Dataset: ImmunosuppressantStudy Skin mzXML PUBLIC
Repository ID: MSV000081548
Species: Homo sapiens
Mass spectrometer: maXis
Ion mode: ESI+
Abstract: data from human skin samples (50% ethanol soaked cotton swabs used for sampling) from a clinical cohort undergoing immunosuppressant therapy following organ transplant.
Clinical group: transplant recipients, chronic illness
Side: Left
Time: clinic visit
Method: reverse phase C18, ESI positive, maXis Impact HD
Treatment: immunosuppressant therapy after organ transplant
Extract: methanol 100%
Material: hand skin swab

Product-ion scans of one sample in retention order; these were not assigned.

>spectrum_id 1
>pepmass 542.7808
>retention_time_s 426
mz:77.007; relInt:2157 / mz:89.061; relInt:3333 / mz:119.053; relInt:10000 / mz:133.086; relInt:9824 / mz:145.071; relInt:3464 / mz:147.049; relInt:6885
mz:149.045; relInt:1960 / mz:163.077; relInt:4487 / mz:167.055; relInt:6011 / mz:168.056; relInt:1482 / mz:177.112; relInt:3813 / mz:189.095; relInt:1852
mz:191.076; relInt:1503 / mz:195.050; relInt:1635 / mz:207.105; relInt:3594 / mz:251.128; relInt:2354 / mz:299.062; relInt:5405 / mz:300.061; relInt:3398
mz:539.360; relInt:1482
$$$$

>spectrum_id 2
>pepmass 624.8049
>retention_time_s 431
mz:89.061; relInt:691 / mz:90.065; relInt:276 / mz:121.035; relInt:283 / mz:125.094; relInt:375 / mz:131.075; relInt:270 / mz:133.086; relInt:1263
mz:144.078; relInt:270 / mz:161.093; relInt:342 / mz:177.110; relInt:671 / mz:195.097; relInt:316 / mz:203.097; relInt:283 / mz:233.158; relInt:309
mz:239.146; relInt:573 / mz:240.112; relInt:263 / mz:265.137; relInt:303 / mz:265.168; relInt:263 / mz:267.157; relInt:507 / mz:283.171; relInt:283
mz:287.950; relInt:289 / mz:289.199; relInt:276 / mz:331.954; relInt:388 / mz:351.955; relInt:276 / mz:353.960; relInt:414 / mz:393.972; relInt:395
mz:411.375; relInt:289 / mz:415.253; relInt:335 / mz:457.951; relInt:322 / mz:475.994; relInt:309 / mz:477.982; relInt:500 / mz:540.003; relInt:1086
mz:541.016; relInt:322 / mz:551.374; relInt:303 / mz:558.013; relInt:579 / mz:621.433; relInt:276 / mz:622.028; relInt:10000 / mz:623.032; relInt:2302
$$$$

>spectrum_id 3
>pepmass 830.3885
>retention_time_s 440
mz:89.061; relInt:2148 / mz:119.053; relInt:10000 / mz:120.054; relInt:971 / mz:121.034; relInt:1818 / mz:133.087; relInt:7065 / mz:145.067; relInt:2231
mz:147.048; relInt:8018 / mz:148.052; relInt:1591 / mz:159.099; relInt:2128 / mz:161.102; relInt:1322 / mz:163.079; relInt:6138 / mz:164.080; relInt:1074
mz:165.061; relInt:1984 / mz:167.055; relInt:1405 / mz:175.117; relInt:930 / mz:177.112; relInt:5742 / mz:184.070; relInt:1549 / mz:189.094; relInt:1405
mz:191.078; relInt:2046 / mz:207.104; relInt:4917 / mz:208.108; relInt:1136 / mz:209.113; relInt:971 / mz:223.060; relInt:1528 / mz:224.062; relInt:1219
mz:239.096; relInt:971 / mz:251.053; relInt:992 / mz:251.133; relInt:4546 / mz:337.198; relInt:1178 / mz:355.072; relInt:1116 / mz:359.025; relInt:2148
mz:399.288; relInt:1074 / mz:425.256; relInt:1942 / mz:426.260; relInt:1219 / mz:431.089; relInt:1116 / mz:827.498; relInt:1736 / mz:830.387; relInt:930
$$$$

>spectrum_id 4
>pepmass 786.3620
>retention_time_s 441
mz:89.061; relInt:3938 / mz:95.017; relInt:764 / mz:115.075; relInt:1407 / mz:119.052; relInt:7783 / mz:121.033; relInt:808 / mz:133.086; relInt:10000
mz:145.069; relInt:2261 / mz:147.047; relInt:8203 / mz:148.046; relInt:1018 / mz:149.043; relInt:778 / mz:159.102; relInt:764 / mz:163.078; relInt:7783
mz:165.058; relInt:2350 / mz:167.055; relInt:2051 / mz:177.114; relInt:4939 / mz:184.072; relInt:1362 / mz:189.097; relInt:1153 / mz:191.072; relInt:2125
mz:205.124; relInt:793 / mz:207.104; relInt:7847 / mz:208.106; relInt:1108 / mz:221.139; relInt:913 / mz:223.064; relInt:2170 / mz:225.043; relInt:1737
mz:251.131; relInt:3728 / mz:252.134; relInt:1871 / mz:295.155; relInt:898 / mz:299.060; relInt:778 / mz:311.290; relInt:764 / mz:355.073; relInt:2081
mz:359.029; relInt:2246 / mz:372.103; relInt:1063 / mz:381.229; relInt:2905 / mz:429.084; relInt:1123 / mz:783.458; relInt:1362 / mz:784.517; relInt:973
$$$$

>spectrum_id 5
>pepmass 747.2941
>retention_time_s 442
mz:77.006; relInt:66 / mz:89.058; relInt:60 / mz:91.065; relInt:65 / mz:119.052; relInt:161 / mz:121.101; relInt:61 / mz:131.089; relInt:68
mz:133.088; relInt:232 / mz:147.049; relInt:135 / mz:149.058; relInt:74 / mz:163.075; relInt:117 / mz:165.080; relInt:68 / mz:177.115; relInt:96
mz:189.128; relInt:63 / mz:204.101; relInt:80 / mz:205.126; relInt:106 / mz:207.104; relInt:99 / mz:208.112; relInt:118 / mz:209.073; relInt:87
mz:227.043; relInt:61 / mz:227.125; relInt:72 / mz:245.136; relInt:82 / mz:251.132; relInt:96 / mz:255.151; relInt:60 / mz:301.169; relInt:61
mz:333.191; relInt:71 / mz:356.066; relInt:63 / mz:419.218; relInt:61 / mz:431.282; relInt:85 / mz:453.254; relInt:102 / mz:483.368; relInt:83
mz:533.335; relInt:71 / mz:639.421; relInt:69 / mz:674.453; relInt:60 / mz:744.496; relInt:85 / mz:745.495; relInt:249 / mz:747.294; relInt:10000
$$$$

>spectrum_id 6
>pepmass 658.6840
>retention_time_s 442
mz:89.062; relInt:3289 / mz:119.054; relInt:3245 / mz:121.061; relInt:2045 / mz:133.087; relInt:10000 / mz:144.077; relInt:2089 / mz:145.072; relInt:2444
mz:156.100; relInt:1912 / mz:163.153; relInt:2666 / mz:175.100; relInt:2710 / mz:177.087; relInt:2844 / mz:177.112; relInt:4712 / mz:189.109; relInt:2844
mz:189.134; relInt:1866 / mz:195.051; relInt:2311 / mz:213.112; relInt:1866 / mz:221.141; relInt:5688 / mz:227.130; relInt:2444 / mz:239.145; relInt:2089
mz:241.158; relInt:2756 / mz:268.990; relInt:2400 / mz:311.294; relInt:1912 / mz:313.251; relInt:2000 / mz:317.171; relInt:4534 / mz:327.202; relInt:1866
mz:349.210; relInt:2489 / mz:419.222; relInt:2178 / mz:481.258; relInt:2045 / mz:656.320; relInt:2444 / mz:656.459; relInt:1912
$$$$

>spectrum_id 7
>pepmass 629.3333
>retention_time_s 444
mz:80.055; relInt:1475 / mz:89.061; relInt:4272 / mz:115.076; relInt:1196 / mz:119.052; relInt:2051 / mz:119.082; relInt:1047 / mz:133.087; relInt:10000
mz:144.077; relInt:1646 / mz:145.070; relInt:1389 / mz:147.049; relInt:1089 / mz:177.114; relInt:6475 / mz:207.107; relInt:1603 / mz:221.139; relInt:3076
mz:239.148; relInt:1089 / mz:266.997; relInt:1475 / mz:283.173; relInt:3291 / mz:299.060; relInt:2201 / mz:303.022; relInt:1218 / mz:331.159; relInt:1047
mz:333.168; relInt:2073 / mz:355.068; relInt:2264 / mz:441.339; relInt:1154 / mz:463.249; relInt:961 / mz:611.336; relInt:1304 / mz:614.340; relInt:1089
$$$$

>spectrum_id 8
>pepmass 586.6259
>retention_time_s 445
mz:89.060; relInt:3838 / mz:119.051; relInt:1798 / mz:133.086; relInt:8359 / mz:144.078; relInt:1434 / mz:145.068; relInt:2273 / mz:147.048; relInt:1193
mz:147.088; relInt:1037 / mz:167.056; relInt:2048 / mz:177.112; relInt:10000 / mz:199.093; relInt:1608 / mz:207.106; relInt:1107 / mz:221.138; relInt:2524
mz:239.148; relInt:1080 / mz:283.176; relInt:2385 / mz:299.063; relInt:1470 / mz:331.172; relInt:1219 / mz:355.070; relInt:1046 / mz:391.194; relInt:1184
mz:569.320; relInt:1089 / mz:586.620; relInt:7388
$$$$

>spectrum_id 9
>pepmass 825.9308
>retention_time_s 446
mz:89.061; relInt:642 / mz:115.076; relInt:197 / mz:119.053; relInt:627 / mz:133.086; relInt:1609 / mz:144.077; relInt:307 / mz:145.069; relInt:204
mz:147.047; relInt:466 / mz:159.102; relInt:217 / mz:163.079; relInt:520 / mz:166.089; relInt:346 / mz:167.055; relInt:160 / mz:177.112; relInt:949
mz:188.104; relInt:302 / mz:189.094; relInt:382 / mz:195.052; relInt:202 / mz:207.104; relInt:617 / mz:208.107; relInt:183 / mz:221.140; relInt:170
mz:233.118; relInt:175 / mz:251.132; relInt:341 / mz:283.175; relInt:185 / mz:295.157; relInt:158 / mz:299.063; relInt:195 / mz:355.070; relInt:304
mz:356.069; relInt:204 / mz:822.937; relInt:151 / mz:824.413; relInt:10000
$$$$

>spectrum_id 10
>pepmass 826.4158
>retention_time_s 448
mz:89.060; relInt:390 / mz:119.054; relInt:299 / mz:133.086; relInt:765 / mz:134.089; relInt:117 / mz:144.077; relInt:271 / mz:145.069; relInt:142
mz:147.048; relInt:221 / mz:163.078; relInt:281 / mz:166.090; relInt:167 / mz:177.112; relInt:389 / mz:188.104; relInt:170 / mz:189.095; relInt:122
mz:207.105; relInt:264 / mz:210.117; relInt:107 / mz:221.138; relInt:110 / mz:251.131; relInt:212 / mz:283.175; relInt:190 / mz:419.230; relInt:101
mz:807.349; relInt:118 / mz:822.938; relInt:104 / mz:824.412; relInt:10000 / mz:824.913; relInt:9121 / mz:826.415; relInt:1681
$$$$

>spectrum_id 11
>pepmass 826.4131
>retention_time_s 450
mz:89.065; relInt:660 / mz:107.080; relInt:508 / mz:110.104; relInt:426 / mz:119.054; relInt:1705 / mz:131.069; relInt:569 / mz:133.085; relInt:1858
mz:144.080; relInt:518 / mz:147.048; relInt:894 / mz:160.093; relInt:528 / mz:163.078; relInt:1107 / mz:164.080; relInt:497 / mz:166.086; relInt:416
mz:177.112; relInt:771 / mz:189.111; relInt:477 / mz:207.103; relInt:975 / mz:221.138; relInt:883 / mz:227.127; relInt:558 / mz:245.137; relInt:497
mz:251.132; relInt:710 / mz:309.277; relInt:5605 / mz:310.283; relInt:436 / mz:327.202; relInt:467 / mz:353.210; relInt:487 / mz:355.068; relInt:528
mz:371.100; relInt:447 / mz:411.363; relInt:528 / mz:758.372; relInt:538 / mz:759.368; relInt:690 / mz:780.382; relInt:548 / mz:822.438; relInt:619
mz:822.510; relInt:569 / mz:823.444; relInt:447 / mz:824.411; relInt:10000 / mz:824.564; relInt:508 / mz:824.912; relInt:8286 / mz:826.411; relInt:1837
$$$$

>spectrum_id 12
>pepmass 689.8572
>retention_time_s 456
mz:89.060; relInt:7251 / mz:115.077; relInt:1722 / mz:119.052; relInt:7134 / mz:133.086; relInt:10000 / mz:145.067; relInt:3740 / mz:147.047; relInt:7881
mz:149.043; relInt:1748 / mz:159.100; relInt:1427 / mz:163.079; relInt:5811 / mz:167.055; relInt:2288 / mz:177.112; relInt:3894 / mz:189.094; relInt:2006
mz:195.049; relInt:1646 / mz:207.104; relInt:6040 / mz:221.139; relInt:1799 / mz:239.097; relInt:2313 / mz:251.130; relInt:3008 / mz:299.060; relInt:3831
mz:300.063; relInt:2250 / mz:303.025; relInt:1658 / mz:355.070; relInt:4524
$$$$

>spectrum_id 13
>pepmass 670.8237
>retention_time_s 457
mz:89.060; relInt:560 / mz:119.053; relInt:716 / mz:133.086; relInt:1036 / mz:145.069; relInt:189 / mz:147.048; relInt:480 / mz:163.078; relInt:341
mz:167.056; relInt:424 / mz:177.113; relInt:291 / mz:191.073; relInt:174 / mz:195.049; relInt:173 / mz:203.098; relInt:215 / mz:207.104; relInt:407
mz:239.092; relInt:215 / mz:670.822; relInt:10000
$$$$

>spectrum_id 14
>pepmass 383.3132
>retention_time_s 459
mz:79.055; relInt:594 / mz:97.102; relInt:538 / mz:105.069; relInt:557 / mz:108.087; relInt:464 / mz:109.104; relInt:1410 / mz:132.996; relInt:538
mz:135.118; relInt:575 / mz:136.992; relInt:612 / mz:139.831; relInt:445 / mz:154.125; relInt:612 / mz:155.086; relInt:1039 / mz:187.005; relInt:705
mz:187.848; relInt:649 / mz:212.238; relInt:575 / mz:214.245; relInt:760 / mz:245.066; relInt:649 / mz:366.367; relInt:538 / mz:381.316; relInt:687
mz:383.311; relInt:10000
$$$$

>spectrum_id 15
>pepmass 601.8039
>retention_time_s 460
mz:89.060; relInt:6387 / mz:115.075; relInt:2238 / mz:119.053; relInt:10000 / mz:133.085; relInt:8545 / mz:145.069; relInt:3037 / mz:147.047; relInt:7798
mz:149.045; relInt:2255 / mz:163.079; relInt:4949 / mz:167.056; relInt:6504 / mz:177.112; relInt:3184 / mz:189.092; relInt:1876 / mz:207.105; relInt:5317
mz:208.104; relInt:1678 / mz:225.042; relInt:1945 / mz:239.093; relInt:2384 / mz:251.130; relInt:2469 / mz:299.062; relInt:3691 / mz:355.070; relInt:4070
mz:393.084; relInt:1653 / mz:511.184; relInt:2314 / mz:583.220; relInt:1670
$$$$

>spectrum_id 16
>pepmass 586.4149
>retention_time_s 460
mz:83.089; relInt:313 / mz:87.071; relInt:313 / mz:89.061; relInt:320 / mz:119.019; relInt:305 / mz:119.053; relInt:385 / mz:133.087; relInt:422
mz:147.045; relInt:458 / mz:149.128; relInt:356 / mz:153.088; relInt:458 / mz:163.081; relInt:298 / mz:175.109; relInt:334 / mz:177.086; relInt:284
mz:196.114; relInt:298 / mz:199.092; relInt:305 / mz:207.105; relInt:364 / mz:223.092; relInt:327 / mz:225.039; relInt:342 / mz:227.126; relInt:378
mz:233.122; relInt:320 / mz:245.136; relInt:524 / mz:251.129; relInt:334 / mz:283.261; relInt:589 / mz:311.287; relInt:393 / mz:319.222; relInt:313
mz:347.256; relInt:298 / mz:582.264; relInt:429 / mz:582.768; relInt:2255 / mz:583.268; relInt:9048 / mz:583.387; relInt:327 / mz:583.550; relInt:305
mz:583.769; relInt:10000 / mz:584.268; relInt:2400 / mz:584.332; relInt:429 / mz:584.397; relInt:349 / mz:584.439; relInt:414 / mz:584.770; relInt:2473
$$$$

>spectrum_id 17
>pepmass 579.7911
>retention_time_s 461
mz:89.060; relInt:6537 / mz:119.052; relInt:10000 / mz:133.086; relInt:7324 / mz:145.067; relInt:2508 / mz:147.048; relInt:8649 / mz:149.046; relInt:2046
mz:163.080; relInt:7830 / mz:167.055; relInt:8788 / mz:177.111; relInt:3292 / mz:191.072; relInt:2201 / mz:195.052; relInt:3245 / mz:207.104; relInt:5475
mz:225.044; relInt:3647 / mz:239.095; relInt:3938 / mz:251.128; relInt:3431 / mz:267.120; relInt:2046 / mz:299.062; relInt:3969 / mz:323.148; relInt:2046
mz:355.067; relInt:4876 / mz:539.199; relInt:2492
$$$$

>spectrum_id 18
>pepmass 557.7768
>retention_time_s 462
mz:89.061; relInt:9653 / mz:119.052; relInt:10000 / mz:133.087; relInt:7520 / mz:147.047; relInt:9175 / mz:149.045; relInt:4275 / mz:163.078; relInt:7241
mz:167.057; relInt:6929 / mz:177.111; relInt:3828 / mz:191.071; relInt:3208 / mz:191.107; relInt:3276 / mz:195.049; relInt:3137 / mz:207.107; relInt:6587
mz:225.042; relInt:3931 / mz:233.111; relInt:3171 / mz:239.093; relInt:4275 / mz:263.164; relInt:3345 / mz:299.062; relInt:5552 / mz:300.061; relInt:4104
mz:355.068; relInt:3689 / mz:539.193; relInt:3794 / mz:540.186; relInt:3035
$$$$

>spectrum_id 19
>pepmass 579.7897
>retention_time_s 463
mz:75.026; relInt:1841 / mz:89.062; relInt:2338 / mz:95.085; relInt:2984 / mz:119.053; relInt:7065 / mz:121.048; relInt:2238 / mz:125.062; relInt:2984
mz:133.085; relInt:2935 / mz:136.124; relInt:2786 / mz:147.046; relInt:3879 / mz:148.054; relInt:2288 / mz:163.078; relInt:4477 / mz:167.055; relInt:4428
mz:170.091; relInt:1891 / mz:171.143; relInt:3830 / mz:197.119; relInt:2040 / mz:199.170; relInt:3035 / mz:207.103; relInt:2288 / mz:225.038; relInt:4030
mz:227.196; relInt:2537 / mz:233.228; relInt:1791 / mz:251.129; relInt:2090 / mz:286.005; relInt:2090 / mz:299.052; relInt:2338 / mz:301.188; relInt:1891
mz:323.178; relInt:2288 / mz:339.277; relInt:3681 / mz:355.067; relInt:6419 / mz:396.301; relInt:1891 / mz:413.350; relInt:1940 / mz:509.201; relInt:2238
mz:545.340; relInt:3979 / mz:577.371; relInt:10000 / mz:577.403; relInt:4677
$$$$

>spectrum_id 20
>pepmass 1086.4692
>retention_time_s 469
mz:87.045; relInt:299 / mz:89.061; relInt:1207 / mz:90.062; relInt:380 / mz:119.053; relInt:928 / mz:133.087; relInt:1046 / mz:145.066; relInt:261
mz:147.046; relInt:510 / mz:155.106; relInt:311 / mz:159.103; relInt:361 / mz:163.078; relInt:977 / mz:177.111; relInt:996 / mz:189.099; relInt:560
mz:193.074; relInt:243 / mz:207.103; relInt:722 / mz:223.062; relInt:355 / mz:233.120; relInt:417 / mz:251.132; relInt:554 / mz:293.216; relInt:268
mz:295.157; relInt:293 / mz:299.060; relInt:293 / mz:300.063; relInt:380 / mz:301.064; relInt:330 / mz:369.227; relInt:355 / mz:417.032; relInt:342
mz:559.316; relInt:355 / mz:571.392; relInt:517 / mz:587.552; relInt:429 / mz:589.406; relInt:243 / mz:603.369; relInt:261 / mz:635.434; relInt:417
mz:1082.543; relInt:821 / mz:1083.055; relInt:286 / mz:1083.526; relInt:498 / mz:1083.635; relInt:317 / mz:1084.497; relInt:373 / mz:1086.470; relInt:10000
$$$$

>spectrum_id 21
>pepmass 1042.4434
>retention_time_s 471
mz:89.060; relInt:873 / mz:119.053; relInt:1114 / mz:133.085; relInt:1927 / mz:159.105; relInt:677 / mz:163.081; relInt:1129 / mz:167.058; relInt:617
mz:177.111; relInt:1114 / mz:189.100; relInt:647 / mz:207.103; relInt:1370 / mz:208.108; relInt:978 / mz:223.068; relInt:663 / mz:233.116; relInt:663
mz:251.131; relInt:904 / mz:254.140; relInt:587 / mz:275.145; relInt:557 / mz:277.213; relInt:723 / mz:283.185; relInt:602 / mz:291.198; relInt:647
mz:302.059; relInt:602 / mz:423.234; relInt:572 / mz:437.268; relInt:572 / mz:445.298; relInt:798 / mz:533.379; relInt:918 / mz:547.358; relInt:617
mz:587.551; relInt:677 / mz:592.424; relInt:617 / mz:1038.021; relInt:2380 / mz:1038.524; relInt:3824 / mz:1039.025; relInt:1325 / mz:1039.534; relInt:2694
mz:1039.673; relInt:1461 / mz:1040.032; relInt:2048 / mz:1040.525; relInt:1009 / mz:1040.583; relInt:798 / mz:1040.628; relInt:738 / mz:1042.446; relInt:10000
$$$$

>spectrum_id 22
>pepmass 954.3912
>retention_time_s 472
mz:89.060; relInt:99 / mz:115.075; relInt:92 / mz:119.054; relInt:307 / mz:120.052; relInt:81 / mz:133.086; relInt:673 / mz:145.068; relInt:114
mz:147.048; relInt:192 / mz:159.101; relInt:99 / mz:160.107; relInt:71 / mz:163.079; relInt:319 / mz:164.080; relInt:78 / mz:165.076; relInt:84
mz:177.113; relInt:182 / mz:189.095; relInt:125 / mz:191.076; relInt:116 / mz:195.050; relInt:78 / mz:207.103; relInt:525 / mz:208.111; relInt:140
mz:209.104; relInt:104 / mz:227.132; relInt:78 / mz:233.118; relInt:89 / mz:251.130; relInt:203 / mz:252.133; relInt:163 / mz:299.062; relInt:76
mz:300.066; relInt:77 / mz:346.974; relInt:73 / mz:353.238; relInt:82 / mz:359.032; relInt:83 / mz:469.284; relInt:166 / mz:470.282; relInt:98
mz:471.284; relInt:75 / mz:950.437; relInt:140 / mz:951.432; relInt:239 / mz:951.584; relInt:78 / mz:952.437; relInt:175 / mz:954.390; relInt:10000
$$$$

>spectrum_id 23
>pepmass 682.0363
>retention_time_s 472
mz:87.045; relInt:828 / mz:89.060; relInt:2505 / mz:119.054; relInt:1497 / mz:133.086; relInt:10000 / mz:144.077; relInt:1577 / mz:145.068; relInt:1218
mz:146.093; relInt:839 / mz:147.049; relInt:1038 / mz:163.078; relInt:908 / mz:167.054; relInt:958 / mz:177.112; relInt:8901 / mz:188.101; relInt:1208
mz:189.094; relInt:1147 / mz:199.095; relInt:839 / mz:221.139; relInt:3035 / mz:223.067; relInt:858 / mz:225.044; relInt:888 / mz:233.117; relInt:1248
mz:265.166; relInt:1487 / mz:283.173; relInt:2954 / mz:299.066; relInt:808 / mz:331.170; relInt:1177 / mz:341.018; relInt:848 / mz:359.027; relInt:1616
mz:391.197; relInt:858 / mz:481.263; relInt:808 / mz:569.318; relInt:839 / mz:657.368; relInt:968 / mz:679.523; relInt:808
$$$$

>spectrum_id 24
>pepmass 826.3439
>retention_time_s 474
mz:111.078; relInt:381 / mz:115.079; relInt:381 / mz:167.058; relInt:698 / mz:167.106; relInt:475 / mz:171.137; relInt:456 / mz:177.041; relInt:391
mz:177.117; relInt:419 / mz:199.169; relInt:809 / mz:217.148; relInt:475 / mz:223.065; relInt:977 / mz:225.044; relInt:1135 / mz:227.126; relInt:605
mz:227.202; relInt:475 / mz:228.130; relInt:400 / mz:265.148; relInt:446 / mz:269.246; relInt:1033 / mz:291.197; relInt:372 / mz:299.062; relInt:1265
mz:300.063; relInt:875 / mz:308.263; relInt:540 / mz:341.019; relInt:1284 / mz:355.075; relInt:735 / mz:359.032; relInt:995 / mz:361.029; relInt:400
mz:362.028; relInt:400 / mz:385.241; relInt:400 / mz:415.030; relInt:698 / mz:429.087; relInt:642 / mz:501.289; relInt:446 / mz:670.681; relInt:446
mz:703.401; relInt:381 / mz:822.311; relInt:3469 / mz:823.309; relInt:10000 / mz:823.559; relInt:549 / mz:824.311; relInt:6279 / mz:824.535; relInt:1042
$$$$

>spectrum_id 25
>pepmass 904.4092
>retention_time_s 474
mz:89.061; relInt:2893 / mz:90.062; relInt:878 / mz:115.077; relInt:1081 / mz:116.077; relInt:1149 / mz:119.053; relInt:9932 / mz:133.087; relInt:10000
mz:145.071; relInt:1649 / mz:147.047; relInt:6499 / mz:148.051; relInt:1743 / mz:159.102; relInt:1959 / mz:163.079; relInt:8623 / mz:165.057; relInt:1324
mz:166.064; relInt:1203 / mz:167.055; relInt:1094 / mz:177.112; relInt:4243 / mz:189.096; relInt:1730 / mz:191.074; relInt:1418 / mz:207.104; relInt:8218
mz:208.110; relInt:1000 / mz:221.135; relInt:1432 / mz:225.043; relInt:1122 / mz:233.111; relInt:797 / mz:251.131; relInt:7202 / mz:252.133; relInt:905
mz:295.158; relInt:1054 / mz:299.065; relInt:1298 / mz:300.061; relInt:797 / mz:309.198; relInt:1122 / mz:313.163; relInt:811 / mz:355.072; relInt:1541
mz:359.029; relInt:1892 / mz:383.210; relInt:1162 / mz:415.042; relInt:1243 / mz:425.259; relInt:3474 / mz:426.261; relInt:1365 / mz:904.413; relInt:1636
$$$$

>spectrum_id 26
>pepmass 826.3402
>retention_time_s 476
mz:100.114; relInt:182 / mz:123.044; relInt:192 / mz:123.080; relInt:192 / mz:131.086; relInt:203 / mz:133.082; relInt:275 / mz:133.103; relInt:187
mz:147.047; relInt:374 / mz:151.111; relInt:312 / mz:169.089; relInt:182 / mz:169.955; relInt:182 / mz:171.085; relInt:182 / mz:171.139; relInt:10000
mz:171.191; relInt:197 / mz:172.142; relInt:712 / mz:177.058; relInt:187 / mz:199.170; relInt:556 / mz:215.166; relInt:270 / mz:227.130; relInt:197
mz:227.202; relInt:8359 / mz:227.246; relInt:302 / mz:228.204; relInt:1331 / mz:229.204; relInt:281 / mz:237.078; relInt:187 / mz:303.216; relInt:239
mz:311.294; relInt:275 / mz:341.022; relInt:208 / mz:355.064; relInt:208 / mz:381.230; relInt:224 / mz:463.366; relInt:213 / mz:605.906; relInt:203
mz:822.225; relInt:275 / mz:822.315; relInt:2095 / mz:823.313; relInt:5825 / mz:823.542; relInt:353 / mz:824.312; relInt:4324 / mz:824.559; relInt:307
$$$$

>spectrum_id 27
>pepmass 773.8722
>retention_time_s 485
mz:89.060; relInt:680 / mz:115.075; relInt:181 / mz:119.053; relInt:413 / mz:133.086; relInt:1165 / mz:144.077; relInt:304 / mz:145.069; relInt:228
mz:147.047; relInt:533 / mz:159.101; relInt:159 / mz:163.079; relInt:395 / mz:166.091; relInt:189 / mz:167.056; relInt:313 / mz:177.112; relInt:462
mz:189.093; relInt:242 / mz:203.099; relInt:161 / mz:207.104; relInt:415 / mz:225.045; relInt:155 / mz:239.095; relInt:193 / mz:251.131; relInt:304
mz:773.871; relInt:10000
$$$$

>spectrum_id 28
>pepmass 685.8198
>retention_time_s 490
mz:89.061; relInt:249 / mz:119.053; relInt:358 / mz:133.086; relInt:485 / mz:145.068; relInt:101 / mz:147.047; relInt:267 / mz:149.045; relInt:161
mz:163.078; relInt:223 / mz:167.056; relInt:250 / mz:177.112; relInt:232 / mz:207.105; relInt:201 / mz:225.043; relInt:98 / mz:239.094; relInt:197
mz:251.131; relInt:129 / mz:467.103; relInt:103 / mz:685.819; relInt:10000
$$$$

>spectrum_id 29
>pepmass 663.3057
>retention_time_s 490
mz:89.061; relInt:275 / mz:119.053; relInt:411 / mz:133.086; relInt:409 / mz:145.067; relInt:132 / mz:147.047; relInt:371 / mz:149.045; relInt:114
mz:163.078; relInt:242 / mz:167.056; relInt:382 / mz:177.112; relInt:182 / mz:189.094; relInt:104 / mz:207.105; relInt:250 / mz:225.044; relInt:135
mz:239.094; relInt:225 / mz:251.129; relInt:103 / mz:495.265; relInt:141 / mz:663.304; relInt:10000
$$$$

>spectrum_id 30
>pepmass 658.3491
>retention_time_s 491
mz:89.060; relInt:6035 / mz:103.022; relInt:1267 / mz:115.076; relInt:1057 / mz:119.053; relInt:10000 / mz:120.055; relInt:1137 / mz:133.086; relInt:8857
mz:145.068; relInt:2048 / mz:147.047; relInt:8364 / mz:149.045; relInt:1722 / mz:159.102; relInt:992 / mz:163.079; relInt:6367 / mz:167.055; relInt:4751
mz:177.112; relInt:2842 / mz:189.095; relInt:1960 / mz:195.050; relInt:1107 / mz:207.104; relInt:6426 / mz:221.137; relInt:1103 / mz:223.064; relInt:1398
mz:225.043; relInt:1995 / mz:233.119; relInt:938 / mz:239.095; relInt:2532 / mz:251.129; relInt:2561 / mz:299.062; relInt:2435 / mz:313.271; relInt:919
mz:341.019; relInt:881 / mz:355.070; relInt:3186 / mz:359.028; relInt:2742 / mz:360.031; relInt:984 / mz:429.088; relInt:1340
$$$$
